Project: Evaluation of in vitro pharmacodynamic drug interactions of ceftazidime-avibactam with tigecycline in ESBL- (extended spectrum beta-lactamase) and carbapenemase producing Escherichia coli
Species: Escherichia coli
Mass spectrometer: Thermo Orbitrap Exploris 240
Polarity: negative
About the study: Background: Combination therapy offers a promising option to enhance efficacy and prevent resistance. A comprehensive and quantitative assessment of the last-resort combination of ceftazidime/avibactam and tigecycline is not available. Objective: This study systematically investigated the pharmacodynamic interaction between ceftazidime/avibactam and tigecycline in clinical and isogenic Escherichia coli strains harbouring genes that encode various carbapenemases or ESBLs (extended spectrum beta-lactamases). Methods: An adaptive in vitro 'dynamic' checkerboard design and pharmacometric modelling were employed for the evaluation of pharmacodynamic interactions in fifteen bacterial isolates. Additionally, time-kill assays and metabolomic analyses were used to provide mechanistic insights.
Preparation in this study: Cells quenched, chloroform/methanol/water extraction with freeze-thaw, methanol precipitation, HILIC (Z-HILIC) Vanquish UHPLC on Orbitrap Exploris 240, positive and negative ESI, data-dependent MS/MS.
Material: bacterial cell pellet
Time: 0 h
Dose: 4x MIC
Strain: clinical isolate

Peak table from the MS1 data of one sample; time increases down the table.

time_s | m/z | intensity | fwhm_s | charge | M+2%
836 | 306.0767 | 2.2e5 | 16 | 1 | -
836 | 137.0278 | 8.4e4 | 35 | - | -
837 | 236.9881 | 4.3e5 | 9 | 1 | 4
837 | 78.9591 | 1.4e5 | 14 | - | -
837 | 543.9443 | 8.7e4 | 12 | - | -
838 | 426.0227 | 4.7e5 | 11 | 1 | -
838 | 587.9788 | 1.6e5 | 9 | 1 | 16
838 | 449.1060 | 1.3e5 | 12 | - | -
838 | 458.5635 | 8.9e4 | 6 | 2 | -
838 | 411.1502 | 9.7e5 | 9 | 1 | 3
838 | 106.0411 | 3.0e5 | 3 | - | -
838 | 390.1656 | 2.9e5 | 8 | - | -
838 | 179.0383 | 1.8e5 | 78 | - | -
838 | 149.0093 | 1.7e5 | 10 | - | -
838 | 801.3245 | 1.3e5 | 6 | 1 | -
838 | 487.1353 | 1.0e5 | 6 | - | -
839 | 191.0199 | 9.0e5 | 9 | 1 | -
839 | 427.1240 | 3.5e5 | 9 | 1 | 6
839 | 205.0355 | 3.1e5 | 14 | - | -
839 | 445.0878 | 2.8e5 | 7 | 1 | 40
839 | 779.3422 | 2.2e5 | 5 | 1 | -
839 | 489.0932 | 1.5e5 | 7 | 1 | -
839 | 314.9655 | 1.1e5 | 9 | - | -
839 | 235.9738 | 1.1e5 | 16 | - | -
839 | 507.9931 | 8.6e4 | 9 | - | -
840 | 73.0295 | 5.0e5 | 13 | - | -
840 | 386.1214 | 8.8e4 | 7 | - | -
841 | 61.0181 | 2.1e6 | 6 | - | -
841 | 89.0245 | 3.6e5 | 33 | - | -
841 | 341.1470 | 8.8e4 | 5 | 1 | -
843 | 115.0038 | 2.3e5 | 16 | - | -
843 | 194.9059 | 2.1e6 | 4 | - | -
845 | 192.9115 | 1.0e5 | 11 | - | -
846 | 423.9935 | 1.8e5 | 7 | 1 | -
846 | 402.0115 | 2.1e6 | 7 | 1 | 3
846 | 61.0182 | 1.9e6 | 4 | - | -
846 | 195.9060 | 3.2e5 | 12 | - | -
848 | 272.8833 | 3.6e5 | 11 | - | -
848 | 275.0886 | 2.5e5 | 8 | 1 | -
849 | 210.9318 | 1.9e5 | 12 | - | -
849 | 61.0182 | 2.0e6 | 3 | - | -
849 | 184.9858 | 8.5e5 | 29 | 1 | -
849 | 208.9347 | 4.4e5 | 12 | - | -
849 | 116.9287 | 4.2e5 | 14 | - | -
849 | 313.9311 | 2.4e5 | 11 | - | -
849 | 235.9537 | 2.2e5 | 12 | - | -
849 | 286.9121 | 1.5e5 | 10 | - | -
850 | 106.0412 | 1.6e5 | 5 | - | -
851 | 134.8948 | 4.5e5 | 6 | - | -
851 | 173.1045 | 2.1e5 | 2 | - | -
851 | 337.0780 | 1.8e5 | 8 | 1 | -
851 | 309.5234 | 8.2e4 | 7 | 2 | -
852 | 620.0533 | 4.3e5 | 6 | 1 | 5
852 | 604.0698 | 3.0e5 | 5 | 1 | -
852 | 402.9954 | 1.0e5 | 6 | 1 | -
853 | 96.9697 | 3.1e5 | 157 | - | -
855 | 61.0181 | 2.0e6 | 11 | - | -
855 | 131.0828 | 1.7e5 | 9 | - | -
855 | 277.1016 | 1.2e5 | 13 | - | -
856 | 178.1214 | 6.2e5 | 9 | - | -
856 | 73.0296 | 4.9e5 | 8 | - | -
856 | 381.2389 | 2.5e5 | 8 | - | -
856 | 255.1076 | 9.2e4 | 13 | - | -
856 | 397.2128 | 8.3e4 | 9 | - | -
856 | 359.2569 | 1.9e5 | 8 | - | -
856 | 180.1217 | 1.8e5 | 8 | - | -
856 | 539.3883 | 1.7e5 | 6 | - | -
856 | 375.2188 | 1.2e5 | 8 | - | -
856 | 575.3649 | 1.1e5 | 8 | - | -
856 | 533.3682 | 9.3e4 | 6 | - | -
856 | 569.3448 | 8.2e4 | 6 | - | -
857 | 136.0995 | 7.3e5 | 8 | - | -
857 | 261.1277 | 4.2e5 | 14 | - | -
858 | 742.0679 | 4.6e5 | 8 | 1 | 7
858 | 162.0982 | 1.9e5 | 9 | - | -
858 | 395.2336 | 1.1e5 | 9 | - | -
858 | 160.0825 | 8.8e4 | 14 | - | -
860 | 237.0833 | 1.2e5 | 16 | - | -
860 | 264.1023 | 9.7e4 | 13 | - | -
861 | 686.6949 | 9.5e4 | 8 | 2 | -
862 | 172.9581 | 5.6e5 | 6 | - | -
862 | 83.0251 | 5.1e5 | 36 | - | -
862 | 106.0412 | 3.8e5 | 2 | - | -
865 | 61.0181 | 2.0e6 | 5 | - | -
866 | 146.9661 | 6.2e5 | 10 | - | -
867 | 134.8948 | 3.0e5 | 5 | - | -
868 | 194.9060 | 1.2e6 | 9 | - | -
871 | 444.0564 | 8.7e4 | 26 | - | -
872 | 78.9591 | 4.1e5 | 4 | - | -
873 | 73.0295 | 4.7e5 | 15 | - | -
873 | 89.0245 | 3.4e5 | 6 | - | -
873 | 134.8948 | 4.6e5 | 10 | - | -
873 | 116.9287 | 4.1e5 | 20 | - | -
873 | 305.0689 | 3.5e5 | 7 | - | -
873 | 195.9060 | 3.3e5 | 10 | 1 | 3
873 | 686.6945 | 9.9e4 | 7 | 2 | -
874 | 783.2184 | 2.8e5 | 7 | 2 | -
874 | 611.1443 | 2.6e5 | 7 | 1 | 8
874 | 192.9115 | 1.2e5 | 11 | - | -
875 | 191.0199 | 6.7e5 | 5 | 1 | -
875 | 205.0355 | 2.7e5 | 6 | 1 | -
875 | 244.9525 | 2.5e5 | 4 | - | -
875 | 236.9881 | 9.6e4 | 5 | - | -
875 | 442.0175 | 1.2e6 | 9 | 1 | 3
875 | 166.9752 | 1.1e6 | 6 | 1 | -
875 | 246.0620 | 8.9e5 | 6 | 1 | -
875 | 78.9591 | 8.1e5 | 4 | - | -
875 | 228.0515 | 3.7e5 | 6 | 1 | -
875 | 136.8918 | 1.3e5 | 14 | - | -
875 | 226.9420 | 1.2e5 | 4 | - | -
875 | 767.7212 | 1.2e5 | 8 | - | -
875 | 463.9993 | 1.1e5 | 9 | - | -
875 | 322.9298 | 1.1e5 | 4 | - | -
876 | 482.9615 | 4.7e5 | 11 | 1 | -
876 | 115.0038 | 2.2e5 | 30 | - | -
876 | 304.0610 | 8.2e4 | 6 | - | -
878 | 83.0251 | 5.5e5 | 6 | - | -
878 | 89.0245 | 3.4e5 | 8 | 1 | -
878 | 61.0181 | 2.0e6 | 15 | - | -
880 | 172.9580 | 6.7e5 | 6 | - | -
880 | 150.1152 | 2.0e5 | 9 | - | -
881 | 61.0181 | 2.0e6 | 2 | - | -
881 | 145.0984 | 2.0e6 | 4 | 1 | -
881 | 160.0825 | 8.5e4 | 10 | - | -
881 | 319.0637 | 8.1e4 | 7 | - | -
881 | 106.0412 | 4.2e5 | 3 | - | -
881 | 233.1216 | 3.6e5 | 11 | - | -
881 | 325.0839 | 1.9e5 | 8 | 1 | -
881 | 209.0771 | 9.3e4 | 11 | - | -
882 | 61.0181 | 2.0e6 | 3 | - | -
882 | 73.0296 | 4.5e5 | 8 | - | -
882 | 227.1015 | 1.4e5 | 11 | - | -
882 | 249.0955 | 1.1e5 | 10 | - | -
882 | 236.0961 | 1.0e5 | 9 | - | -
883 | 172.9581 | 6.3e5 | 7 | - | -
883 | 196.9945 | 2.6e5 | 70 | - | -
883 | 61.0182 | 1.9e6 | 3 | - | -
883 | 146.9661 | 8.9e5 | 29 | - | -
885 | 61.0181 | 2.0e6 | 6 | - | -
886 | 767.7212 | 1.4e5 | 7 | 2 | -
887 | 141.0171 | 2.1e6 | 6 | - | -
888 | 134.8951 | 2.5e5 | 4 | - | -
888 | 83.0251 | 4.9e5 | 14 | - | -
888 | 630.1038 | 9.3e4 | 7 | 2 | -
889 | 402.9955 | 2.6e5 | 8 | - | -
890 | 579.0270 | 8.5e5 | 6 | 1 | 4
890 | 289.0101 | 1.7e5 | 8 | 2 | -
890 | 601.0091 | 1.6e5 | 7 | 1 | -
890 | 194.9060 | 1.1e6 | 6 | - | -
890 | 134.8948 | 3.0e5 | 14 | - | -
890 | 848.7475 | 8.7e4 | 7 | 2 | -
891 | 61.0181 | 2.0e6 | 6 | - | -
893 | 172.9581 | 5.0e5 | 4 | - | -
893 | 61.0182 | 1.9e6 | 5 | - | -
894 | 73.0296 | 4.6e5 | 6 | - | -
894 | 465.9827 | 8.1e4 | 11 | 1 | -
896 | 116.9287 | 3.5e5 | 9 | - | -
896 | 682.6701 | 8.7e4 | 6 | 2 | -
897 | 61.0183 | 1.9e6 | 3 | - | -
898 | 83.0251 | 4.8e5 | 7 | - | -
901 | 141.0171 | 2.1e6 | 3 | - | -
902 | 73.0296 | 4.4e5 | 8 | - | -
902 | 61.0182 | 1.9e6 | 4 | - | -
903 | 763.6963 | 3.6e5 | 7 | 2 | -
904 | 83.0251 | 4.9e5 | 4 | - | -
904 | 106.0412 | 2.9e5 | 4 | - | -
905 | 116.9287 | 3.8e5 | 10 | - | -
905 | 61.0181 | 2.0e6 | 11 | - | -
906 | 194.9060 | 1.2e6 | 11 | - | -
907 | 73.0296 | 4.3e5 | 2 | - | -
907 | 61.9878 | 1.7e5 | 2 | - | -
909 | 194.9060 | 1.3e6 | 13 | - | -
909 | 606.6546 | 3.6e5 | 10 | 2 | -
910 | 61.0181 | 2.1e6 | 5 | - | -
910 | 116.9287 | 4.3e5 | 16 | - | -
910 | 625.6323 | 1.1e5 | 11 | 1 | -
910 | 66.1855 | 9.0e4 | 5 | - | -
910 | 614.6410 | 1.5e5 | 10 | 2 | -
910 | 617.6453 | 1.5e5 | 10 | 2 | -
912 | 855.7135 | 1.6e5 | 8 | 2 | -
912 | 844.7225 | 1.1e6 | 8 | 2 | -
912 | 73.0295 | 4.8e5 | 11 | - | -
913 | 83.0251 | 5.4e5 | 73 | - | -
914 | 763.6963 | 2.8e5 | 6 | 2 | -
915 | 141.0171 | 2.1e6 | 18 | - | -
920 | 65.0146 | 2.9e5 | 202 | - | -
922 | 61.0182 | 1.9e6 | 4 | - | -
923 | 355.9784 | 9.8e4 | 53 | - | -
924 | 61.0181 | 2.0e6 | 8 | - | -
925 | 194.9060 | 1.4e6 | 4 | - | -
925 | 860.2198 | 4.4e5 | 8 | 2 | -
925 | 179.0383 | 1.7e5 | 23 | - | -
926 | 438.5845 | 8.1e5 | 11 | 2 | -
927 | 239.8716 | 8.8e4 | 11 | - | -
927 | 236.8706 | 8.7e4 | 14 | - | -
928 | 162.8936 | 1.8e5 | 14 | - | -
928 | 234.8723 | 1.4e5 | 12 | - | -
928 | 242.8729 | 9.8e4 | 11 | - | -
928 | 159.8941 | 9.8e4 | 14 | - | -
928 | 156.8950 | 9.1e4 | 13 | - | -
928 | 164.8956 | 8.4e4 | 11 | - | -
929 | 194.9060 | 1.5e6 | 4 | - | -
929 | 240.8709 | 2.3e5 | 13 | - | -
929 | 238.8702 | 1.6e5 | 13 | - | -
929 | 237.8713 | 1.4e5 | 14 | - | -
929 | 160.8929 | 1.3e5 | 12 | - | -
929 | 61.0181 | 2.0e6 | 11 | - | -
930 | 748.1990 | 1.5e5 | 7 | 2 | -
930 | 73.0296 | 4.5e5 | 9 | - | -
930 | 247.9901 | 8.8e4 | 90 | - | -
932 | 194.9060 | 1.4e6 | 9 | - | -
934 | 165.0195 | 3.3e5 | 26 | - | -
934 | 235.9537 | 2.2e5 | 87 | - | -
935 | 481.9776 | 4.0e5 | 14 | 1 | 4
935 | 402.0115 | 1.3e5 | 13 | 1 | -
936 | 172.9581 | 5.0e5 | 27 | - | -
938 | 141.0171 | 2.0e6 | 4 | - | -
939 | 61.0182 | 1.9e6 | 2 | - | -
939 | 829.2257 | 1.7e5 | 7 | 2 | -
939 | 313.9312 | 2.8e5 | 60 | - | -
939 | 232.9248 | 1.9e5 | 70 | - | -
940 | 141.0171 | 2.0e6 | 4 | - | -
940 | 432.5589 | 2.0e5 | 23 | 2 | -
940 | 314.9306 | 9.6e4 | 16 | - | -
941 | 172.9581 | 5.1e5 | 5 | - | -
942 | 179.0383 | 1.6e5 | 14 | - | -
942 | 286.9121 | 2.8e5 | 64 | - | -
942 | 288.9091 | 1.3e5 | 50 | - | -
944 | 172.9581 | 4.8e5 | 11 | - | -
945 | 61.0181 | 2.0e6 | 8 | - | -
945 | 524.6265 | 2.0e5 | 7 | 2 | -
945 | 840.6975 | 1.3e5 | 6 | 2 | -
946 | 194.9060 | 1.6e6 | 9 | - | -
946 | 89.0245 | 4.0e5 | 31 | - | -
946 | 293.0132 | 8.1e4 | 6 | 2 | -
947 | 61.0182 | 1.9e6 | 3 | - | -
947 | 614.1473 | 1.2e5 | 7 | 3 | -
947 | 134.8948 | 3.5e5 | 7 | - | -
948 | 133.9919 | 9.3e4 | 81 | - | -
949 | 306.0767 | 1.7e5 | 9 | 1 | -
949 | 106.0412 | 1.6e5 | 3 | - | -
949 | 158.9393 | 1.3e5 | 58 | - | -
949 | 668.1651 | 8.4e5 | 5 | 3 | -
949 | 191.0199 | 4.6e5 | 5 | 1 | -
949 | 205.0355 | 3.9e5 | 6 | 1 | -
949 | 165.0195 | 3.9e5 | 7 | - | -
949 | 236.9882 | 1.4e5 | 4 | - | -
950 | 61.0182 | 1.9e6 | 3 | - | -
950 | 73.0296 | 4.4e5 | 5 | - | -
950 | 134.8948 | 3.9e5 | 11 | - | -
950 | 222.9682 | 8.1e4 | 23 | - | -
951 | 220.9711 | 2.0e5 | 26 | - | -
953 | 61.0181 | 1.9e6 | 4 | - | -
954 | 141.0171 | 2.0e6 | 12 | - | -
954 | 73.0296 | 4.3e5 | 4 | - | -
956 | 141.0171 | 2.0e6 | 6 | - | -
956 | 61.0182 | 1.8e6 | 3 | - | -
956 | 278.0006 | 2.4e5 | 127 | - | -
957 | 194.9060 | 1.5e6 | 4 | - | -
957 | 165.0195 | 3.7e5 | 5 | - | -
957 | 355.9784 | 1.2e5 | 132 | - | -
957 | 442.0176 | 8.2e4 | 16 | - | -
957 | 172.9581 | 6.1e5 | 6 | - | -
957 | 521.9836 | 1.9e5 | 16 | 1 | -
959 | 61.0183 | 1.9e6 | 4 | - | -
959 | 73.0296 | 4.1e5 | 6 | - | -
959 | 146.9661 | 2.2e5 | 8 | - | -
961 | 61.0182 | 1.8e6 | 3 | - | -
961 | 172.9581 | 6.6e5 | 3 | - | -
962 | 61.0182 | 1.9e6 | 3 | - | -
962 | 194.9060 | 1.5e6 | 5 | - | -
962 | 121.0296 | 1.3e5 | 267 | 1 | -
962 | 363.6111 | 1.1e5 | 7 | 2 | -
963 | 728.2278 | 8.9e4 | 7 | 1 | -
964 | 141.0171 | 2.1e6 | 7 | - | -
964 | 172.9581 | 6.8e5 | 4 | - | -
965 | 134.8948 | 2.2e5 | 10 | - | -
966 | 133.0144 | 1.7e6 | 6 | - | -
966 | 73.0296 | 4.0e5 | 4 | - | -
966 | 156.9910 | 3.6e5 | 202 | - | -
966 | 146.9661 | 3.0e5 | 39 | - | -
967 | 194.9060 | 1.6e6 | 4 | - | -
969 | 719.4994 | 1.1e5 | 6 | 3 | -
969 | 141.0171 | 1.9e6 | 23 | - | -
969 | 252.9787 | 1.9e5 | 100 | - | -
970 | 250.9817 | 4.9e5 | 123 | - | -
972 | 338.9892 | 1.6e5 | 13 | 1 | -
974 | 61.0181 | 1.9e6 | 3 | - | -
974 | 165.0195 | 3.9e5 | 33 | - | -
974 | 328.9592 | 9.3e4 | 123 | - | -
974 | 194.9060 | 2.1e6 | 7 | - | -
974 | 133.0144 | 1.9e6 | 10 | - | -
974 | 116.9287 | 5.1e5 | 55 | - | -
974 | 210.9318 | 3.6e5 | 135 | - | -
974 | 134.8948 | 2.7e5 | 4 | - | -
975 | 172.9581 | 6.7e5 | 11 | - | -
975 | 89.0245 | 4.1e5 | 26 | - | -
977 | 230.5299 | 1.3e5 | 11 | 2 | -
978 | 209.9343 | 9.8e4 | 163 | - | -
979 | 61.0181 | 1.9e6 | 4 | - | -
979 | 73.0296 | 4.4e5 | 14 | - | -
979 | 61.0181 | 1.9e6 | 7 | - | -
980 | 288.9091 | 2.0e5 | 128 | - | -
980 | 535.0847 | 1.9e5 | 24 | - | -
980 | 208.9348 | 9.0e5 | 158 | - | -
980 | 89.0245 | 4.2e5 | 3 | - | -
981 | 172.9581 | 7.4e5 | 7 | - | -
982 | 89.0245 | 3.8e5 | 16 | - | -
984 | 68.0142 | 1.3e5 | 235 | - | -
984 | 134.8948 | 2.7e5 | 9 | - | -
986 | 116.9287 | 5.7e5 | 9 | - | -
986 | 73.0295 | 4.3e5 | 5 | - | -
987 | 273.8832 | 1.2e5 | 85 | - | -
987 | 313.9312 | 3.7e5 | 147 | - | -
988 | 61.0182 | 1.9e6 | 7 | - | -
988 | 172.9581 | 7.7e5 | 5 | - | -
988 | 368.9999 | 1.0e5 | 14 | - | -
989 | 286.9121 | 4.2e5 | 133 | - | -
989 | 133.0144 | 1.5e6 | 53 | - | -
990 | 61.0181 | 1.9e6 | 4 | - | -
990 | 73.0296 | 4.5e5 | 4 | - | -
993 | 68.0142 | 1.8e5 | 26 | - | -
994 | 83.0251 | 6.1e5 | 15 | - | -
994 | 65.0146 | 3.1e5 | 29 | - | -
995 | 61.0181 | 1.8e6 | 3 | - | -
995 | 83.0251 | 6.0e5 | 3 | - | -
997 | 61.0183 | 1.8e6 | 3 | - | -
997 | 172.9581 | 8.7e5 | 11 | - | -
997 | 272.8833 | 6.1e5 | 107 | - | -
997 | 73.0295 | 4.6e5 | 9 | - | -
997 | 350.8610 | 1.2e5 | 49 | - | -
999 | 61.0181 | 1.9e6 | 9 | - | -
999 | 83.0252 | 5.6e5 | 6 | - | -
999 | 89.0245 | 3.6e5 | 13 | - | -
1001 | 61.0182 | 1.8e6 | 2 | - | -
1002 | 141.0171 | 1.6e6 | 55 | - | -
1002 | 116.9287 | 6.8e5 | 33 | - | -
1003 | 146.9661 | 2.8e5 | 4 | - | -
1004 | 314.9306 | 1.4e5 | 138 | - | -
1005 | 165.0198 | 2.3e5 | 4 | - | -
1005 | 172.9581 | 9.3e5 | 8 | - | -
1006 | 106.0412 | 3.7e5 | 3 | 1 | -
1006 | 65.0146 | 3.0e5 | 8 | - | -
1006 | 91.0302 | 1.3e5 | 64 | - | -
1007 | 179.0383 | 1.6e5 | 70 | - | -
1007 | 61.0181 | 1.9e6 | 8 | - | -
1007 | 73.0296 | 4.4e5 | 8 | - | -
1009 | 232.9248 | 3.1e5 | 133 | - | -
1010 | 172.9581 | 9.6e5 | 5 | - | -
1010 | 89.0245 | 3.8e5 | 6 | - | -
1010 | 166.9839 | 2.2e5 | 135 | - | -
1011 | 73.0295 | 4.5e5 | 8 | - | -
1017 | 146.9661 | 3.3e5 | 15 | - | -
1021 | 73.0296 | 4.6e5 | 19 | - | -
1021 | 60.0181 | 8.5e4 | 2 | - | -
1022 | 61.0182 | 1.9e6 | 7 | - | -
1022 | 172.9581 | 1.0e6 | 4 | - | -
1023 | 61.0182 | 1.9e6 | 4 | - | -
1023 | 65.0146 | 3.9e5 | 31 | - | -
1023 | 106.0412 | 3.7e5 | 8 | - | -
1026 | 194.9060 | 2.0e6 | 8 | - | -
1028 | 172.9581 | 1.0e6 | 9 | - | -
1029 | 179.0383 | 1.7e5 | 25 | - | -
1031 | 83.0251 | 5.3e5 | 3 | - | -
1031 | 61.0181 | 1.9e6 | 7 | - | -
1036 | 116.9726 | 8.8e4 | 160 | - | -
1039 | 73.0295 | 4.5e5 | 4 | - | -
1040 | 60.0180 | 9.1e4 | 3 | - | -
1041 | 83.0251 | 6.4e5 | 3 | - | -
1041 | 68.0142 | 1.8e5 | 33 | - | -
1042 | 133.0144 | 8.8e5 | 33 | - | -
1042 | 106.0412 | 3.4e5 | 9 | - | -
1043 | 194.9060 | 1.7e6 | 3 | - | -
1044 | 65.0146 | 3.1e5 | 11 | - | -
1046 | 83.0251 | 5.8e5 | 16 | - | -
1046 | 68.0142 | 1.5e5 | 4 | - | -
1046 | 194.9060 | 1.7e6 | 6 | - | -
1047 | 73.0295 | 4.5e5 | 11 | - | -
1048 | 61.0181 | 1.8e6 | 3 | - | -
1049 | 172.9581 | 1.1e6 | 23 | - | -
1050 | 61.0181 | 1.9e6 | 7 | - | -
1050 | 141.0171 | 1.5e6 | 4 | - | -
1050 | 154.9476 | 2.4e5 | 138 | - | -
1051 | 203.0232 | 1.4e5 | 71 | - | -
1052 | 141.0171 | 1.5e6 | 8 | - | -
1052 | 146.9661 | 2.7e5 | 3 | - | -
1055 | 61.0182 | 1.8e6 | 4 | - | -
1055 | 89.0245 | 4.0e5 | 10 | - | -
1056 | 179.0383 | 1.6e5 | 22 | - | -
1058 | 68.0142 | 1.7e5 | 5 | - | -
1058 | 194.9060 | 1.7e6 | 4 | - | -
1058 | 201.0257 | 1.0e6 | 72 | 1 | -
1059 | 61.0182 | 1.8e6 | 3 | - | -
1059 | 89.0245 | 3.9e5 | 4 | - | -
1060 | 61.0181 | 1.9e6 | 4 | - | -
1061 | 194.9060 | 1.7e6 | 14 | - | -
1061 | 172.9581 | 1.1e6 | 28 | - | -
1063 | 61.0182 | 1.9e6 | 3 | - | -
1063 | 73.0295 | 4.6e5 | 9 | - | -
1063 | 141.0171 | 1.5e6 | 55 | - | -
